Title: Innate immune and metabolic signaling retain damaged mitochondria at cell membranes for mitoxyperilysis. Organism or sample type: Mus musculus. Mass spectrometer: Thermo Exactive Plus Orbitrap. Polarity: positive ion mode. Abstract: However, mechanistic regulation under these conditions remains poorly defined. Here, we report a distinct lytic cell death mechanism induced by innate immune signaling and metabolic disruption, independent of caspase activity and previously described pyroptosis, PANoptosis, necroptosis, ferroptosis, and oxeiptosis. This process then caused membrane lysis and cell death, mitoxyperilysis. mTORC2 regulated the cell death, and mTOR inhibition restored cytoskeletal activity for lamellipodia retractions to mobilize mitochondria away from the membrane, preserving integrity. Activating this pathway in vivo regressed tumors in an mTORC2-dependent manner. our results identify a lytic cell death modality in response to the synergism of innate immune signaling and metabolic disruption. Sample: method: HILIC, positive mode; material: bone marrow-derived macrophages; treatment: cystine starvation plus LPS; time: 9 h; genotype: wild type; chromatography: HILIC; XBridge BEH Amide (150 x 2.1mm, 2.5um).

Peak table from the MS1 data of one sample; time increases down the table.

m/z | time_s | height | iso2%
168.0893 | 277 | 6.2e5 | -
570.4553 | 277 | 4.1e5 | -
217.1428 | 279 | 1.9e6 | -
158.0961 | 279 | 1.4e6 | -
252.1797 | 279 | 9.2e5 | -
167.1063 | 279 | 3.8e5 | -
181.1582 | 279 | 2.8e5 | -
556.4401 | 279 | 2.8e5 | -
179.1426 | 279 | 2.3e5 | -
197.1168 | 279 | 1.9e5 | -
574.2838 | 284 | 2.8e5 | -
185.1154 | 284 | 2.5e5 | -
126.0787 | 284 | 2.0e5 | -
154.1223 | 286 | 2.1e6 | -
122.0963 | 286 | 1.7e6 | -
169.1332 | 286 | 1.1e6 | -
384.2940 | 286 | 8.4e5 | -
82.0649 | 286 | 8.1e5 | -
123.1165 | 286 | 6.7e5 | -
81.0698 | 286 | 5.3e5 | -
367.2675 | 286 | 5.0e5 | -
98.0792 | 286 | 2.9e5 | -
72.0807 | 286 | 1.9e5 | -
165.1271 | 288 | 2.7e5 | -
130.1224 | 288 | 2.2e5 | -
166.1336 | 288 | 2.0e5 | -
154.1165 | 288 | 2.0e5 | -
68.0261 | 288 | 1.9e5 | -
119.0853 | 291 | 1.7e6 | -
124.0504 | 291 | 1.2e6 | -
273.2691 | 291 | 5.3e5 | -
233.1740 | 293 | 1.3e6 | -
193.1430 | 293 | 1.1e6 | -
273.1663 | 293 | 6.1e5 | -
123.0666 | 293 | 5.9e5 | -
191.1288 | 293 | 2.7e5 | -
103.0751 | 293 | 2.4e5 | -
210.0980 | 293 | 2.3e5 | -
339.3608 | 293 | 2.0e5 | -
201.1230 | 295 | 2.6e6 | -
138.0911 | 295 | 1.8e6 | -
128.1067 | 295 | 1.4e6 | -
135.1013 | 295 | 1.2e6 | -
300.2885 | 295 | 1.2e6 | -
298.2730 | 295 | 5.5e5 | -
182.1033 | 295 | 2.5e5 | -
168.1240 | 295 | 2.1e5 | -
168.0894 | 300 | 6.0e5 | -
174.0897 | 300 | 4.4e5 | -
194.1398 | 300 | 2.8e5 | -
515.2741 | 302 | 1.9e6 | -
499.2789 | 302 | 1.4e6 | -
526.2902 | 302 | 1.4e6 | -
497.2634 | 302 | 1.1e6 | -
512.2743 | 302 | 1.1e6 | -
459.2477 | 302 | 8.9e5 | -
397.1995 | 302 | 8.8e5 | -
565.3001 | 302 | 8.3e5 | -
295.1165 | 302 | 8.2e5 | -
501.2584 | 302 | 7.6e5 | -
554.2841 | 302 | 6.2e5 | -
540.3059 | 302 | 5.2e5 | -
458.2523 | 302 | 4.9e5 | -
221.1377 | 302 | 4.5e5 | -
524.2744 | 302 | 4.4e5 | -
551.2854 | 302 | 4.2e5 | -
538.2901 | 302 | 4.1e5 | -
503.2738 | 302 | 3.5e5 | -
542.2850 | 302 | 3.4e5 | -
203.1279 | 302 | 3.0e5 | -
536.2742 | 302 | 2.6e5 | -
567.3158 | 302 | 2.5e5 | -
263.1270 | 302 | 2.0e5 | -
123.1164 | 304 | 7.0e5 | -
370.2784 | 304 | 5.7e5 | -
171.1376 | 304 | 3.0e5 | -
239.2361 | 304 | 2.1e5 | -
169.1458 | 306 | 1.5e6 | -
124.1243 | 306 | 1.2e6 | -
113.0832 | 306 | 1.1e6 | -
136.1119 | 306 | 1.1e6 | -
181.1331 | 306 | 8.8e5 | -
301.2109 | 306 | 5.5e5 | -
126.0933 | 306 | 3.5e5 | -
139.1057 | 306 | 1.9e5 | -
124.0762 | 309 | 2.2e6 | -
272.2576 | 309 | 1.2e6 | -
243.1695 | 309 | 1.0e6 | -
270.2417 | 309 | 4.6e5 | -
125.0854 | 309 | 3.5e5 | -
268.2261 | 309 | 3.2e5 | -
199.1800 | 311 | 1.7e6 | -
309.1109 | 313 | 1.1e6 | -
95.0854 | 315 | 2.6e6 | -
181.1220 | 315 | 2.6e6 | -
179.1064 | 315 | 2.2e6 | -
215.1274 | 315 | 2.0e6 | -
157.0857 | 315 | 1.9e6 | -
171.1013 | 315 | 1.8e6 | -
125.0959 | 315 | 1.8e6 | -
